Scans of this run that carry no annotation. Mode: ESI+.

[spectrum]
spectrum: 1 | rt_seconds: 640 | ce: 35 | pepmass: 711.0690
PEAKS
mz 69.9049 intensity 0.017
mz 71.0378 intensity 0.130
mz 72.9290 intensity 0.021
mz 72.9649 intensity 0.017
mz 88.0641 intensity 0.352
mz 90.0612 intensity 0.075
mz 105.0907 intensity 0.028
mz 109.0908 intensity 0.021
mz 124.0401 intensity 0.019
mz 177.0434 intensity 1.000
mz 179.0404 intensity 0.631
mz 181.0376 intensity 0.065
mz 194.0705 intensity 0.025
mz 203.9777 intensity 0.023
mz 230.0469 intensity 0.069
mz 232.0432 intensity 0.038
mz 283.0496 intensity 0.536
mz 285.0466 intensity 0.673
mz 287.0435 intensity 0.172
mz 336.0527 intensity 0.428
mz 338.0498 intensity 0.807
mz 340.0471 intensity 0.254
mz 391.0529 intensity 0.080
mz 393.0493 intensity 0.035
mz 444.0572 intensity 0.031

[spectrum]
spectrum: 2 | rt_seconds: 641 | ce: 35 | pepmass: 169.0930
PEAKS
mz 74.9315 intensity 0.014
mz 75.0762 intensity 0.028
mz 89.0424 intensity 0.032
mz 104.0742 intensity 1.000
mz 105.9959 intensity 0.014
mz 122.0845 intensity 0.649
mz 124.0064 intensity 0.113
mz 136.0508 intensity 0.019
mz 151.0826 intensity 0.380
mz 169.0932 intensity 0.438

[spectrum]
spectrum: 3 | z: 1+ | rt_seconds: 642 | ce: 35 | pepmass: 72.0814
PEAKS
mz 55.0550 intensity 0.112
mz 57.0581 intensity 0.039
mz 72.0815 intensity 1.000

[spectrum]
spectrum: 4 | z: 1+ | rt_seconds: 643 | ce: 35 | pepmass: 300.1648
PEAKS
mz 56.9060 intensity 0.680
mz 78.9214 intensity 0.941
mz 78.9665 intensity 0.834
mz 91.9634 intensity 0.794
mz 156.0023 intensity 0.758
mz 163.1621 intensity 0.723
mz 172.9634 intensity 0.893
mz 233.1314 intensity 0.825
mz 271.8004 intensity 1.000
mz 275.0668 intensity 0.903

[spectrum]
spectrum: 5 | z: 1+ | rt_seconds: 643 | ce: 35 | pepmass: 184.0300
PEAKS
mz 60.9512 intensity 0.052
mz 101.9774 intensity 0.037
mz 119.9879 intensity 0.517
mz 137.1034 intensity 0.040
mz 137.9982 intensity 1.000
mz 143.0037 intensity 0.148
mz 161.0143 intensity 0.241
mz 161.0402 intensity 0.013
mz 184.0302 intensity 0.034

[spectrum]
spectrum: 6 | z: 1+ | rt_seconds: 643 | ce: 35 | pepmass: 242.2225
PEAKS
mz 162.0422 intensity 0.063
mz 162.1116 intensity 0.077
mz 172.1160 intensity 0.122
mz 180.1743 intensity 0.347
mz 195.9889 intensity 0.106
mz 196.0127 intensity 0.088
mz 219.0279 intensity 0.137
mz 226.1798 intensity 0.270
mz 242.2225 intensity 1.000

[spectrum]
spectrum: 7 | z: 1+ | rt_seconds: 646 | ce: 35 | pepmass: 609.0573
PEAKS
mz 71.0379 intensity 0.252
mz 88.0643 intensity 0.438
mz 90.0612 intensity 0.483
mz 111.0082 intensity 0.158
mz 144.1679 intensity 0.178
mz 177.0438 intensity 0.338
mz 179.0403 intensity 1.000
mz 181.0376 intensity 0.550
mz 186.0185 intensity 0.165
mz 241.9818 intensity 0.177
mz 285.0476 intensity 0.308
mz 287.0441 intensity 0.732
mz 289.0405 intensity 0.205
mz 338.0503 intensity 0.546
mz 340.0471 intensity 0.946
mz 342.0450 intensity 0.535
mz 368.8572 intensity 0.167
mz 591.8776 intensity 0.193

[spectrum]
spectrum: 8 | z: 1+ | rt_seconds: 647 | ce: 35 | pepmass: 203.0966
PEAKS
mz 120.0423 intensity 0.017
mz 128.0649 intensity 0.054
mz 157.0914 intensity 1.000
mz 161.0959 intensity 0.045
mz 174.9701 intensity 0.023
mz 180.0272 intensity 0.108
mz 197.9872 intensity 0.022
mz 198.0379 intensity 0.050
mz 203.0968 intensity 0.936

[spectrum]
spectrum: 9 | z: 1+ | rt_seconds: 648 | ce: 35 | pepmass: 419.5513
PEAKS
mz 61.9088 intensity 0.606
mz 88.0642 intensity 0.802
mz 94.0066 intensity 0.677
mz 131.8402 intensity 0.755
mz 203.2455 intensity 0.723
mz 226.8868 intensity 0.775
mz 270.6993 intensity 0.746
mz 285.0162 intensity 0.844
mz 297.0764 intensity 0.638
mz 363.1725 intensity 1.000
mz 399.1640 intensity 0.850

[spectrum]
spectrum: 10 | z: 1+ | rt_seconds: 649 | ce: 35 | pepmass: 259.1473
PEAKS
mz 52.0389 intensity 1.000
mz 57.0705 intensity 0.917
mz 200.2122 intensity 0.793
mz 212.9591 intensity 0.945
mz 238.0546 intensity 0.751

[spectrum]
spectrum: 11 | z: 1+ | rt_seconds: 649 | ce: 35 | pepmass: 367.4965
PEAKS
mz 56.9870 intensity 0.641
mz 123.9941 intensity 0.868
mz 148.0463 intensity 0.699
mz 226.8926 intensity 1.000
mz 257.0435 intensity 0.872
mz 260.2869 intensity 0.699
mz 311.1481 intensity 0.708

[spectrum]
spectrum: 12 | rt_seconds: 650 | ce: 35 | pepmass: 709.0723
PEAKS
mz 54.0003 intensity 0.013
mz 71.0377 intensity 0.138
mz 79.0513 intensity 0.014
mz 88.0641 intensity 0.353
mz 90.0611 intensity 0.043
mz 105.0903 intensity 0.047
mz 124.0403 intensity 0.023
mz 160.9390 intensity 0.016
mz 177.0434 intensity 1.000
mz 179.0405 intensity 0.306
mz 194.0703 intensity 0.015
mz 209.8475 intensity 0.014
mz 230.0467 intensity 0.049
mz 283.0496 intensity 0.672
mz 285.0465 intensity 0.422
mz 336.0528 intensity 0.614
mz 338.0500 intensity 0.517
mz 354.2347 intensity 0.014
mz 379.4185 intensity 0.021
mz 389.0570 intensity 0.016
mz 391.0527 intensity 0.026
mz 540.3898 intensity 0.015
mz 686.8680 intensity 0.017

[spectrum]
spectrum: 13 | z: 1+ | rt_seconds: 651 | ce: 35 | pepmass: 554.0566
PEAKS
mz 69.9135 intensity 0.256
mz 78.9050 intensity 0.300
mz 110.0936 intensity 0.305
mz 144.8296 intensity 0.261
mz 177.0435 intensity 0.532
mz 179.0406 intensity 0.909
mz 181.0375 intensity 0.536
mz 186.0190 intensity 0.307
mz 197.8590 intensity 0.279
mz 218.9715 intensity 0.528
mz 218.9844 intensity 1.000
mz 229.8810 intensity 0.302
mz 301.9808 intensity 0.336
mz 398.1628 intensity 0.302

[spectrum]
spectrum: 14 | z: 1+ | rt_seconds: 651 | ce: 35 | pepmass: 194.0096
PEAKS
mz 58.0658 intensity 0.126
mz 71.0736 intensity 0.060
mz 72.0814 intensity 1.000
mz 79.1141 intensity 0.034
mz 105.0704 intensity 0.044
mz 123.0111 intensity 0.281
mz 135.0440 intensity 0.610
mz 141.0221 intensity 0.040
mz 147.0802 intensity 0.048
mz 189.0720 intensity 0.050

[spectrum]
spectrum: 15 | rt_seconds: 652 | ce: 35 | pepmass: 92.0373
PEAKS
mz 51.0347 intensity 0.088
mz 52.0190 intensity 1.000
mz 64.0540 intensity 0.073
mz 65.0267 intensity 0.190
mz 73.8740 intensity 0.065
mz 88.1207 intensity 0.063
mz 92.0373 intensity 0.083

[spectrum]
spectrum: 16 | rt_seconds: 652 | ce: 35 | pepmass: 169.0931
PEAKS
mz 75.0763 intensity 0.031
mz 89.0423 intensity 0.032
mz 104.0742 intensity 1.000
mz 122.0846 intensity 0.649
mz 124.0065 intensity 0.052
mz 136.0508 intensity 0.016
mz 151.0827 intensity 0.393
mz 169.0932 intensity 0.415

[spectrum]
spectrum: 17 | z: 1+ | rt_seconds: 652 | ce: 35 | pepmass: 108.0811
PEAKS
mz 52.0459 intensity 0.011
mz 76.0808 intensity 0.012
mz 108.0811 intensity 1.000

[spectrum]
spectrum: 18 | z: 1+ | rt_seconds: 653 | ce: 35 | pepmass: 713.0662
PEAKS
mz 60.9080 intensity 0.022
mz 60.9099 intensity 0.025
mz 71.0377 intensity 0.187
mz 73.0348 intensity 0.046
mz 88.0641 intensity 0.456
mz 90.0613 intensity 0.137
mz 105.0904 intensity 0.038
mz 142.0108 intensity 0.022
mz 150.9184 intensity 0.022
mz 177.0434 intensity 0.849
mz 179.0405 intensity 1.000
mz 181.0373 intensity 0.167
mz 220.8814 intensity 0.024
mz 230.0461 intensity 0.049
mz 232.0442 intensity 0.053
mz 283.0498 intensity 0.403
mz 285.0466 intensity 0.890
mz 287.0436 intensity 0.532
mz 289.0405 intensity 0.066
mz 336.0526 intensity 0.275
mz 338.0498 intensity 0.918
mz 340.0470 intensity 0.680
mz 342.0439 intensity 0.152
mz 391.0528 intensity 0.034
mz 392.0511 intensity 0.030
mz 393.0508 intensity 0.066
mz 610.7855 intensity 0.029
mz 637.8958 intensity 0.024

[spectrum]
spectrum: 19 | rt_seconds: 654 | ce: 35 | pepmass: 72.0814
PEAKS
mz 55.0550 intensity 0.117
mz 57.0581 intensity 0.043
mz 72.0815 intensity 1.000

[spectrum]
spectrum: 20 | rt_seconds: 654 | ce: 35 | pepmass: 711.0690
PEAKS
mz 71.0378 intensity 0.183
mz 73.0347 intensity 0.045
mz 88.0642 intensity 0.416
mz 90.0613 intensity 0.081
mz 105.0906 intensity 0.038
mz 172.8508 intensity 0.021
mz 177.0435 intensity 1.000
mz 179.0405 intensity 0.665
mz 181.0376 intensity 0.068
mz 194.0700 intensity 0.032
mz 230.0467 intensity 0.060
mz 232.0437 intensity 0.045
mz 269.8523 intensity 0.021
mz 283.0497 intensity 0.559
mz 285.0467 intensity 0.756
mz 287.0439 intensity 0.184
mz 336.0530 intensity 0.431
mz 338.0500 intensity 0.875
mz 340.0473 intensity 0.298
mz 389.0584 intensity 0.030
mz 390.3993 intensity 0.020
mz 391.0539 intensity 0.072
mz 393.0488 intensity 0.035
mz 444.0563 intensity 0.032
mz 446.1169 intensity 0.025
mz 529.3099 intensity 0.023
mz 540.4849 intensity 0.023
mz 637.9385 intensity 0.024

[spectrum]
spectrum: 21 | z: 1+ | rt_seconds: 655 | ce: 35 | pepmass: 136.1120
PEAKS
mz 121.0889 intensity 0.021
mz 136.1120 intensity 1.000

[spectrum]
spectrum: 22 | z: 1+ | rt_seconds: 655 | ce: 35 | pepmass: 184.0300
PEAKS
mz 60.9512 intensity 0.064
mz 101.9775 intensity 0.045
mz 119.9878 intensity 0.579
mz 137.0018 intensity 0.011
mz 137.1035 intensity 0.038
mz 137.9982 intensity 1.000
mz 143.0037 intensity 0.160
mz 161.0142 intensity 0.264
mz 161.0402 intensity 0.010
mz 184.0302 intensity 0.044

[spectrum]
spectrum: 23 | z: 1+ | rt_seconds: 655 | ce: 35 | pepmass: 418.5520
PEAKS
mz 61.6536 intensity 0.787
mz 74.0029 intensity 0.933
mz 74.7330 intensity 0.834
mz 91.8000 intensity 0.892
mz 111.8146 intensity 0.905
mz 226.8900 intensity 1.000
mz 349.2997 intensity 0.897

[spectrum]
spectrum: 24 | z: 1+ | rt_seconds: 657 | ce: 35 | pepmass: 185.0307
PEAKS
mz 70.8886 intensity 0.048
mz 95.0497 intensity 0.213
mz 119.9879 intensity 0.343
mz 120.9881 intensity 0.507
mz 137.9982 intensity 0.646
mz 138.9986 intensity 1.000
mz 143.0038 intensity 0.097
mz 144.0045 intensity 0.157
mz 157.0049 intensity 0.059
mz 161.0144 intensity 0.155
mz 162.0151 intensity 0.309

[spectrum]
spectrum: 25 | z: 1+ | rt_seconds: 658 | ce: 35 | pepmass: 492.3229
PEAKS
mz 100.9473 intensity 0.266
mz 165.9893 intensity 0.282
mz 220.2203 intensity 0.340
mz 220.2311 intensity 1.000
mz 237.7511 intensity 0.315
mz 251.0472 intensity 0.707
mz 291.0604 intensity 0.270
mz 307.1088 intensity 0.467
mz 363.1719 intensity 0.838
mz 419.2347 intensity 0.639
mz 434.4491 intensity 0.319
mz 485.8947 intensity 0.306

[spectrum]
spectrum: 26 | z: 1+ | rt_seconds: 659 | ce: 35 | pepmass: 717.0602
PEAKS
mz 71.0377 intensity 0.165
mz 73.0347 intensity 0.093
mz 88.0641 intensity 0.331
mz 90.0613 intensity 0.221
mz 105.0904 intensity 0.051
mz 177.0434 intensity 0.378
mz 178.1759 intensity 0.023
mz 179.0404 intensity 1.000
mz 181.0374 intensity 0.541
mz 183.0345 intensity 0.083
mz 194.1838 intensity 0.028
mz 232.0437 intensity 0.067
mz 283.0499 intensity 0.071
mz 285.0467 intensity 0.544
mz 287.0438 intensity 0.729
mz 289.0404 intensity 0.352
mz 291.0379 intensity 0.047
mz 336.0519 intensity 0.044
mz 338.0500 intensity 0.292
mz 340.0469 intensity 0.703
mz 342.0440 intensity 0.575
mz 344.0410 intensity 0.162
mz 393.3268 intensity 0.025
mz 395.0469 intensity 0.043
mz 463.4585 intensity 0.026
mz 531.0507 intensity 0.028
mz 562.8492 intensity 0.032

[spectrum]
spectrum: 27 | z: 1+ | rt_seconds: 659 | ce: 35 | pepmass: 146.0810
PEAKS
mz 82.0657 intensity 0.714
mz 87.0445 intensity 1.000
mz 100.0761 intensity 0.606
mz 102.0548 intensity 0.397
mz 122.9700 intensity 0.400
mz 146.0815 intensity 0.975

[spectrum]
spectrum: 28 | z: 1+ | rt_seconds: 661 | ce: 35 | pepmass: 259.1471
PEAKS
mz 51.8954 intensity 0.481
mz 60.9475 intensity 0.560
mz 116.0454 intensity 0.621
mz 150.9960 intensity 0.557
mz 163.2092 intensity 0.581
mz 179.1517 intensity 0.541
mz 189.9422 intensity 0.874
mz 194.9487 intensity 0.638
mz 202.0776 intensity 0.629
mz 212.9518 intensity 0.702
mz 212.9588 intensity 1.000
mz 226.8676 intensity 0.723
mz 231.1736 intensity 0.600

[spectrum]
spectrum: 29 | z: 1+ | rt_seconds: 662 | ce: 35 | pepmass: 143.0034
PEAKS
mz 60.9513 intensity 0.145
mz 72.0813 intensity 0.013
mz 78.9618 intensity 0.018
mz 79.0056 intensity 0.011
mz 96.9724 intensity 0.015
mz 97.0765 intensity 0.013
mz 100.1125 intensity 0.020
mz 101.9775 intensity 0.021
mz 119.9878 intensity 0.360
mz 137.9982 intensity 1.000
mz 143.0036 intensity 0.044

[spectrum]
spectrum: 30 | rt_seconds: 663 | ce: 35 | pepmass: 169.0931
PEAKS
mz 74.9316 intensity 0.044
mz 75.0762 intensity 0.037
mz 89.0423 intensity 0.037
mz 104.0742 intensity 1.000
mz 105.9961 intensity 0.012
mz 122.0846 intensity 0.657
mz 124.0064 intensity 0.113
mz 133.9680 intensity 0.018
mz 136.0507 intensity 0.021
mz 151.0826 intensity 0.411
mz 151.9787 intensity 0.034
mz 169.0932 intensity 0.476

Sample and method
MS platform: Q Exactive
Preparation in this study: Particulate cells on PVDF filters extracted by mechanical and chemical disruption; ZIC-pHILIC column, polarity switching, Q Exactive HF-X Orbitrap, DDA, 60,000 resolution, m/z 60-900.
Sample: material: marine particulate matter on filter; treatment: 13C7,15N-labelled homarine; setting: Puget Sound seawater, 8 m depth, summer; latitude and longitude as deposited: 48.15 N, 123.01 W; time: 24 hours; dose: 90 nM; method: HILIC positive mode DDA
Project: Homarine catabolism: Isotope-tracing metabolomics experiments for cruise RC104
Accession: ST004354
